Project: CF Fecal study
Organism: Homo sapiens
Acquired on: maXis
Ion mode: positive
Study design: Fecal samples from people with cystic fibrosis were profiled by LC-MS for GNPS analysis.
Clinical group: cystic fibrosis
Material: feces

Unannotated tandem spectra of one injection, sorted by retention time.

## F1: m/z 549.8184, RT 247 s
102.0681 (147), 133.0861 (999), 144.0767 (161), 166.0900 (287), 177.1123 (805), 188.1027 (373), 199.1259 (178), 210.1157 (229), 221.1378 (577), 232.1278 (297), 243.1505 (185), 254.1417 (260), 265.1652 (186), 276.1572 (160), 353.2153 (139), 546.8420 (122), 547.3403 (171), 549.8189 (141)

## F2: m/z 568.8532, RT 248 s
102.0667 (171), 133.0859 (999), 144.0760 (107), 155.0976 (172), 166.0890 (113), 175.0956 (96), 177.1122 (643), 188.1017 (123), 199.1252 (206), 221.1378 (415), 230.1525 (102), 232.1290 (173), 243.1509 (235), 254.1424 (150), 265.1637 (272), 276.1562 (128), 560.3384 (187), 568.8524 (418)

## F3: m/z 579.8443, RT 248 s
133.0862 (509), 144.0769 (118), 166.0902 (62), 177.1121 (368), 210.1161 (117), 221.1384 (153), 232.1290 (84), 254.1424 (70), 298.1698 (78), 568.8516 (411), 569.3542 (414), 569.8547 (149), 571.3315 (544), 571.8328 (293), 572.3349 (110), 577.3655 (473), 577.8686 (303), 579.8436 (999)

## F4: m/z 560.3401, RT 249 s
102.0672 (125), 124.0803 (156), 131.0699 (65), 133.0859 (813), 146.0907 (85), 155.0988 (260), 175.0961 (124), 177.1118 (999), 199.1245 (419), 200.1286 (60), 221.1385 (685), 239.1476 (67), 243.1507 (396), 265.1646 (264), 283.1733 (61), 287.1761 (77), 309.1894 (90), 557.8316 (77)

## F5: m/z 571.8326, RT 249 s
102.0665 (241), 131.0697 (150), 133.0857 (999), 166.0873 (170), 177.1116 (769), 178.1151 (179), 188.1037 (250), 199.1247 (289), 210.1159 (188), 221.1384 (500), 232.1292 (206), 243.1489 (201), 252.1631 (204), 254.1427 (301), 265.1658 (209), 274.1836 (160), 276.1540 (301), 309.1891 (141)

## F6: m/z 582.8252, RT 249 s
102.0678 (160), 117.0907 (86), 124.0803 (107), 131.0696 (102), 133.0859 (999), 155.0992 (172), 177.1122 (920), 178.1163 (84), 199.1248 (316), 221.1384 (672), 243.1510 (323), 265.1633 (265), 287.1804 (96), 309.1897 (145), 571.8301 (96), 579.8465 (192), 580.3454 (155), 582.8274 (267)

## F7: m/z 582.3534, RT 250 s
102.0678 (118), 117.0892 (71), 124.0804 (110), 133.0858 (899), 155.0983 (316), 175.0952 (95), 177.1123 (999), 178.1172 (100), 199.1232 (443), 219.1202 (85), 221.1382 (690), 243.1497 (297), 265.1632 (309), 287.1762 (115), 309.1897 (147), 353.2152 (121), 579.8459 (110), 580.3454 (106)

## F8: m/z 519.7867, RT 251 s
133.0856 (330), 145.0493 (999), 166.0912 (129), 177.1111 (338), 188.1020 (221), 189.0777 (120), 199.1249 (124), 210.1157 (225), 221.1403 (245), 232.1276 (222), 243.1476 (145), 254.1419 (151), 276.1550 (177), 295.6888 (229), 298.1684 (119), 511.2713 (119), 517.3088 (153), 519.7872 (400)

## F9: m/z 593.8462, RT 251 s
102.0662 (112), 133.0852 (999), 144.0760 (164), 177.1115 (483), 178.1176 (119), 188.1047 (523), 199.1266 (152), 208.1391 (111), 210.1126 (313), 221.1401 (285), 232.1304 (148), 243.1500 (150), 265.1632 (141), 276.1565 (194), 296.1936 (117), 298.1712 (180), 309.1878 (151), 590.8657 (180)

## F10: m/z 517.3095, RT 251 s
133.0848 (417), 144.0770 (187), 145.0498 (999), 146.0540 (164), 166.0903 (137), 177.1122 (435), 188.1010 (242), 189.0780 (156), 221.1378 (479), 243.1507 (197), 254.1403 (337), 265.1688 (139), 458.7866 (205), 461.2659 (281), 502.2637 (170), 508.7950 (174), 511.2743 (147), 517.3109 (261)

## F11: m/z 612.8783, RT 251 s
102.0674 (160), 124.0819 (140), 133.0858 (999), 166.0885 (115), 175.0965 (117), 177.1127 (591), 210.1174 (102), 221.1392 (296), 232.1297 (141), 243.1525 (188), 254.1437 (100), 265.1650 (175), 274.1764 (136), 295.6902 (144), 317.7057 (197), 353.2170 (120), 397.2430 (121), 612.8780 (466)

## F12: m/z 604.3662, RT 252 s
102.0677 (470), 124.0807 (154), 133.0857 (886), 146.0932 (188), 155.0997 (157), 177.1130 (999), 199.1245 (559), 221.1375 (886), 243.1503 (587), 254.1414 (149), 265.1643 (528), 266.1644 (119), 283.1741 (128), 287.1777 (305), 309.1901 (222), 353.2179 (123), 441.2712 (130), 601.8500 (144)

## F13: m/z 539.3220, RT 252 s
124.0793 (125), 133.0860 (543), 145.0491 (999), 146.0510 (140), 166.0900 (127), 177.1129 (230), 188.1020 (242), 221.1378 (174), 238.1137 (152), 243.1530 (114), 254.1430 (158), 276.1546 (235), 298.1683 (127), 521.8014 (164), 530.8082 (163), 531.3091 (137), 533.2845 (144), 539.3238 (283)

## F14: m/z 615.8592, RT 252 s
102.0674 (199), 124.0798 (139), 133.0867 (999), 175.0935 (127), 177.1111 (832), 210.1162 (136), 221.1390 (380), 232.1293 (148), 243.1518 (173), 252.1659 (156), 265.1664 (252), 274.1752 (179), 283.1737 (137), 295.6873 (152), 612.8791 (194), 613.3818 (176), 613.8806 (159), 615.8607 (138)

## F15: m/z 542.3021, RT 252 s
133.0854 (546), 145.0492 (999), 155.0993 (159), 177.1122 (523), 178.1150 (133), 199.1244 (166), 210.1156 (181), 221.1389 (222), 232.1306 (162), 243.1532 (126), 254.1416 (164), 276.1541 (185), 295.6906 (119), 483.2785 (190), 533.7866 (119), 539.3189 (130), 539.8242 (182), 542.2992 (374)

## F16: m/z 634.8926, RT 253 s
102.0672 (175), 131.0714 (86), 133.0857 (999), 146.0938 (100), 175.0959 (107), 177.1119 (757), 178.1166 (88), 188.1043 (124), 221.1384 (371), 243.1495 (258), 252.1646 (110), 254.1415 (123), 265.1642 (146), 295.6897 (85), 309.1894 (144), 353.2161 (169), 441.2627 (90), 634.8901 (282)

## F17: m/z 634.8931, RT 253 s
102.0665 (317), 124.0803 (203), 133.0859 (999), 134.0895 (139), 146.0928 (126), 155.0984 (155), 175.0966 (133), 177.1122 (630), 178.1171 (148), 188.1022 (191), 221.1399 (474), 232.1262 (178), 243.1514 (123), 252.1649 (135), 254.1409 (191), 266.1665 (137), 295.6908 (232), 634.8895 (256)

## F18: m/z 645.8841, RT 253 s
124.0812 (241), 133.0859 (755), 144.0774 (116), 146.0957 (127), 155.0997 (142), 177.1117 (981), 199.1251 (173), 221.1383 (447), 243.1495 (190), 265.1638 (228), 377.1468 (117), 634.8937 (234), 635.3939 (258), 637.3700 (223), 637.8735 (126), 643.4049 (490), 643.9093 (383), 645.8813 (999)

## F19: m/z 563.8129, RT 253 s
99.0447 (119), 102.0669 (155), 133.0858 (245), 145.0498 (999), 146.0522 (119), 177.1129 (307), 210.1152 (138), 233.1020 (203), 254.1416 (196), 276.1546 (160), 505.2906 (154), 546.2930 (121), 552.8221 (157), 553.3246 (131), 555.2968 (169), 561.3356 (290), 561.8401 (339), 563.8153 (920)

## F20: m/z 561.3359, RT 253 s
102.0670 (127), 133.0867 (555), 145.0496 (999), 166.0900 (79), 177.1127 (231), 221.1387 (103), 232.1273 (77), 260.1278 (82), 276.1584 (77), 277.1307 (131), 295.6939 (96), 502.8150 (87), 503.3111 (83), 543.8152 (136), 552.8220 (130), 553.3248 (124), 555.2989 (111), 561.3358 (493)

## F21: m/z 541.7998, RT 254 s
99.0429 (111), 124.0803 (160), 133.0860 (537), 145.0497 (999), 146.0930 (133), 155.0992 (270), 177.1121 (786), 178.1168 (107), 199.1252 (470), 221.1382 (750), 243.1517 (534), 254.1421 (138), 265.1633 (378), 277.1274 (131), 283.1762 (132), 287.1800 (124), 480.7948 (107), 541.7949 (183)

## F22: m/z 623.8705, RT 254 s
102.0685 (34), 133.0866 (195), 166.0912 (35), 177.1132 (120), 199.1246 (79), 221.1375 (99), 243.1531 (97), 265.1640 (74), 267.1788 (32), 309.1870 (29), 477.9914 (35), 540.0075 (76), 541.0038 (35), 558.0244 (43), 559.0136 (37), 612.8943 (33), 621.3929 (38), 622.0303 (999)

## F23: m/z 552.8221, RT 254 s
99.0434 (111), 102.0663 (131), 124.0822 (120), 133.0860 (493), 144.0774 (174), 145.0494 (999), 146.0538 (153), 177.1133 (498), 189.0779 (139), 199.1235 (223), 210.1176 (189), 221.1397 (339), 232.1296 (155), 233.1032 (118), 243.1523 (116), 265.1636 (142), 277.1323 (132), 345.7018 (142)

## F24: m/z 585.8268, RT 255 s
133.0856 (330), 144.0773 (197), 145.0496 (760), 146.0526 (93), 146.0953 (96), 177.1119 (305), 210.1133 (133), 221.1388 (178), 254.1427 (139), 282.1391 (72), 524.8297 (78), 527.3053 (117), 574.8356 (102), 575.3342 (174), 577.3133 (102), 583.3489 (321), 583.8503 (293), 585.8281 (999)

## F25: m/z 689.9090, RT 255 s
124.0776 (111), 133.0856 (999), 144.0776 (218), 155.0961 (150), 166.0887 (132), 177.1115 (740), 221.1392 (112), 243.1519 (202), 265.1623 (136), 353.2154 (132), 377.1443 (109), 379.1580 (111), 459.2834 (107), 678.9170 (186), 679.4216 (132), 687.4313 (429), 687.9311 (511), 689.9085 (928)

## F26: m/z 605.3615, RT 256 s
102.0676 (108), 124.0801 (91), 133.0864 (442), 144.0777 (89), 145.0496 (999), 155.0995 (92), 177.1125 (243), 221.1386 (133), 233.1011 (115), 254.1409 (77), 333.0643 (103), 546.8410 (110), 587.2859 (81), 587.8428 (101), 596.8487 (158), 597.3521 (105), 599.3236 (95), 605.3635 (420)

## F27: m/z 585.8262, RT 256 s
102.0660 (126), 124.0811 (189), 133.0859 (468), 145.0496 (999), 146.0936 (105), 155.0981 (195), 175.0972 (97), 177.1116 (792), 196.1044 (102), 199.1239 (377), 221.1376 (584), 243.1517 (346), 265.1632 (275), 538.3277 (130), 577.3081 (126), 583.3475 (168), 583.8492 (133), 585.8270 (379)

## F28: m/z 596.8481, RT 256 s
124.0802 (128), 133.0859 (491), 145.0497 (999), 177.1122 (357), 210.1154 (194), 221.1376 (280), 230.1554 (84), 232.1295 (106), 233.1022 (93), 243.1496 (145), 265.1622 (118), 274.1789 (78), 276.1599 (75), 295.6895 (70), 301.6709 (133), 321.1501 (104), 546.8434 (89), 547.3372 (78)

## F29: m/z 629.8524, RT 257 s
124.0801 (134), 133.0859 (668), 144.0778 (118), 145.0499 (999), 155.0988 (80), 177.1109 (266), 188.1023 (120), 189.0750 (111), 221.1380 (117), 233.1007 (200), 609.8527 (88), 610.3600 (88), 618.8588 (98), 619.3608 (91), 619.8645 (81), 627.3732 (503), 627.8747 (454), 629.8518 (948)

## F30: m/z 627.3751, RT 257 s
102.0677 (175), 133.0854 (763), 144.0768 (188), 145.0492 (999), 146.0529 (129), 146.0925 (122), 177.1114 (311), 189.0734 (95), 221.1392 (183), 233.1020 (196), 277.1289 (99), 295.6887 (104), 397.2426 (102), 609.8536 (167), 618.8597 (300), 619.3585 (175), 621.3380 (174), 627.3724 (970)
